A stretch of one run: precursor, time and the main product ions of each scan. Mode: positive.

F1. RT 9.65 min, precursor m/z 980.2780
221.084	3
281.049	6
291.232	3
355.068	7
429.087	10
503.106	8
655.496	5
898.700	3
963.729	42
980.273	100

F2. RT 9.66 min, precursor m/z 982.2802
281.051	3
355.066	3
429.092	4
430.091	3
503.108	3
504.108	2
897.694	23
964.749	3
965.730	12
982.274	100

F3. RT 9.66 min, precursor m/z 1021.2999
59.063	3
860.665	1
897.697	1
936.633	1
939.636	1
959.592	1
961.447	1
961.635	1
961.686	3
1021.306	100

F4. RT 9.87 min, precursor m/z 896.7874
574.488	15
575.492	14
597.480	32
598.489	55
599.494	82
600.505	63
601.509	71
602.520	19
603.523	21
879.733	100

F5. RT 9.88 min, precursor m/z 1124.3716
88.114	15
899.677	5
899.699	10
900.719	1
902.731	3
923.709	4
1107.795	2
1124.380	100

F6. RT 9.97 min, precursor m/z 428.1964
74.104	4
88.115	94
102.129	100
116.143	5
186.116	5
186.130	3
271.158	21
327.069	4
338.846	8
411.263	7

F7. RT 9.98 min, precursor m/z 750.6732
88.114	59
453.431	1
479.454	4
715.544	6
748.165	2
750.673	100

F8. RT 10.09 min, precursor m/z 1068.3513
207.031	4
221.084	11
295.104	11
369.117	18
825.666	3
851.707	6
925.716	10
952.740	4
1008.686	8
1068.349	100

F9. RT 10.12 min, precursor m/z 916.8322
88.113	50
601.518	11
603.533	20
617.511	1
899.762	3
913.906	1
916.826	100

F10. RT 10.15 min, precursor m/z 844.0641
184.075	44
544.544	100
546.552	50

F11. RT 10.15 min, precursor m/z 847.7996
547.472	24
548.476	42
549.487	61
550.490	94
573.488	62
574.490	100
575.502	44
576.505	83
602.522	38
830.730	35

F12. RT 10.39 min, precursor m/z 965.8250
59.062	3
601.523	2
864.768	2
880.744	39
883.745	1
905.760	7
907.760	2
907.789	2
948.764	2
965.820	100

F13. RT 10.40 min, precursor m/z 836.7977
537.488	87
549.488	10
551.503	19
563.503	100
565.518	6
577.519	74
591.535	6
819.747	3

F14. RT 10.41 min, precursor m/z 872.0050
572.572	100
573.487	23
574.495	39
574.605	29
576.497	43
576.606	23
598.512	24
601.522	24
854.801	38
854.835	67

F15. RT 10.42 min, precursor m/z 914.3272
608.859	3
609.867	36
610.872	41
611.879	31
612.885	19
613.890	8
614.895	1
914.325	100

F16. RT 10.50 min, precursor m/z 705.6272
59.062	4
184.072	72
384.368	42
410.373	22
538.483	8
695.527	28
695.557	43
695.597	80
705.635	100

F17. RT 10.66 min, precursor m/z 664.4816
135.116	2
161.132	3
175.148	3
247.241	2
367.334	6
369.352	100
608.397	3
629.534	12
647.548	4
647.660	3

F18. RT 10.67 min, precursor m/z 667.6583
135.117	3
147.117	5
161.133	5
175.148	3
233.227	3
243.211	4
244.214	3
259.242	3
369.351	85
370.354	100

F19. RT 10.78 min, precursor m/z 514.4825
88.114	82
102.126	3
116.142	10
225.005	2
413.268	3
514.485	100

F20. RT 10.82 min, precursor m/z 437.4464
88.113	100
89.114	2
102.130	7
350.252	3
350.335	10
350.350	7
354.197	3
384.328	6

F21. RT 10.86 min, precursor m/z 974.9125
88.113	10
102.130	3
872.763	7
872.812	8
873.774	66
936.841	4
939.686	5
974.908	100

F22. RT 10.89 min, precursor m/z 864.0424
563.537	52
564.542	100
577.520	11
578.522	21
589.555	35
590.559	78
604.538	3
846.797	25

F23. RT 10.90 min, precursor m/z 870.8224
571.541	1
573.489	1
575.491	1
579.531	1
580.540	9
581.538	19
582.545	25
583.545	15
597.495	1
870.825	100

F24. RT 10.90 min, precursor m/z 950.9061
102.128	26
950.909	100

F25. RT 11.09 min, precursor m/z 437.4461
88.113	100
89.117	4
102.129	7
150.021	4
350.219	5
350.274	5
350.339	12
354.177	4
377.250	8
437.447	71

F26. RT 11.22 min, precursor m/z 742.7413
88.114	5
184.074	5
277.215	5
296.258	5
447.493	37
464.514	6
707.517	4
725.519	4
725.718	85
742.743	100

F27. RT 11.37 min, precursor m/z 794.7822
184.072	2
301.217	2
329.242	5
447.491	13
475.525	11
583.632	2
663.676	2
707.672	2
777.744	52
794.771	100

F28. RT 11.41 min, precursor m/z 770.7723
305.247	3
447.491	10
473.508	6
475.522	11
490.533	2
492.549	2
569.601	2
641.617	2
753.746	71
770.774	100

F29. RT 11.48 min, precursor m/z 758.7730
111.118	2
184.073	20
279.231	3
298.274	4
461.508	39
478.537	6
557.612	2
629.630	4
741.748	83
758.777	100

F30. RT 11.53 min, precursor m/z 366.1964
88.113	80
201.047	10
223.105	3
223.120	2
279.093	100
279.174	3
282.180	3
331.243	3
331.258	2
366.198	37

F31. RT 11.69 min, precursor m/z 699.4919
120.965	1
369.359	1
370.354	1
429.242	1
579.535	17
601.516	23
639.154	1
699.489	100

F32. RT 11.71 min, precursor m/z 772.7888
97.102	2
111.118	2
279.231	4
298.274	3
475.522	35
492.550	5
571.617	3
643.638	3
755.761	73
772.788	100

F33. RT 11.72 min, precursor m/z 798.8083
149.023	2
305.246	3
324.288	2
391.284	13
475.524	14
492.545	2
501.540	4
503.558	3
781.776	71
798.804	100

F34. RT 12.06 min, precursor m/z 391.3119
57.073	2
71.088	3
113.133	3
149.024	100
167.034	14
261.148	3
279.160	8

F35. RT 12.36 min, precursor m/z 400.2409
88.113	100
102.129	3
271.155	5
383.279	7

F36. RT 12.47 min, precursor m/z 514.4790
88.114	75
102.128	2
116.144	2
289.968	3
413.267	36
514.481	100

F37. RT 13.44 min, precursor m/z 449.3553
59.063	100
102.128	7

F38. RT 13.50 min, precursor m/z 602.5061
88.113	100
217.121	3
384.317	3
385.321	2
525.214	4
537.260	2
542.194	2
542.858	2
555.265	3
585.349	3

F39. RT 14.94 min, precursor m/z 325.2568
88.113	100
208.170	6
222.976	6
223.109	10
224.175	5
238.155	16
242.187	13
264.986	14
283.173	4
325.261	75

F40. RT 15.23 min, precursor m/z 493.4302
60.083	2
102.129	100
103.132	27

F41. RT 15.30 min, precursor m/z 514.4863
88.113	81
116.142	2
413.265	43
514.482	100

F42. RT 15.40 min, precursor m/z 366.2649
88.113	71
201.047	10
223.107	3
279.094	100
279.181	2
331.253	4
366.266	24

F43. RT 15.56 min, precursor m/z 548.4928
102.128	5
107.049	14
149.059	35
163.112	6
167.070	19
205.121	3
419.352	81
475.414	100
489.250	6
531.475	17

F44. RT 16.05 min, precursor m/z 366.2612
88.114	70
201.046	10
223.106	3
279.094	100
331.254	3
366.265	23

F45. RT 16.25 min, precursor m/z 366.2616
88.113	70
201.046	10
223.109	3
279.093	100
324.192	2
331.250	4
366.265	20

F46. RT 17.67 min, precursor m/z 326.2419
84.082	3
88.113	100
89.116	7
102.129	4
107.968	3
223.978	5
239.150	8
265.954	7
265.992	9
309.227	13

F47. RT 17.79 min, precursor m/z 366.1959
88.113	42
201.045	10
223.108	3
279.093	100
282.183	2
366.198	34

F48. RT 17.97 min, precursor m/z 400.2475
88.076	3
88.113	100
271.152	11
339.970	2
365.334	2
383.282	11
400.249	53

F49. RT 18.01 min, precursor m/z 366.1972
88.113	46
181.060	5
201.046	12
223.110	15
265.130	4
279.096	100
282.180	8
324.203	4
331.252	6
366.197	63

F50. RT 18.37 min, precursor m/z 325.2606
88.113	100
180.174	25
196.145	12
208.168	62
223.110	12
226.180	13
238.155	25
242.187	14
283.175	15
308.261	33

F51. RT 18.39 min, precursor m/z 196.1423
112.052	38
113.951	56
137.048	13
137.107	15
154.098	41
154.976	46
161.084	11
179.095	12
179.122	12
196.145	100

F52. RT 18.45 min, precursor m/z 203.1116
82.999	100
101.009	82
101.951	7
102.092	6
125.025	7
143.019	24
143.055	99
173.107	12
186.119	6
203.112	41

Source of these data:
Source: Homo sapiens
Clinical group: scleroderma with PAH
Method: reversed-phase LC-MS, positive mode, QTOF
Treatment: peak exercise
Material: plasma
Title: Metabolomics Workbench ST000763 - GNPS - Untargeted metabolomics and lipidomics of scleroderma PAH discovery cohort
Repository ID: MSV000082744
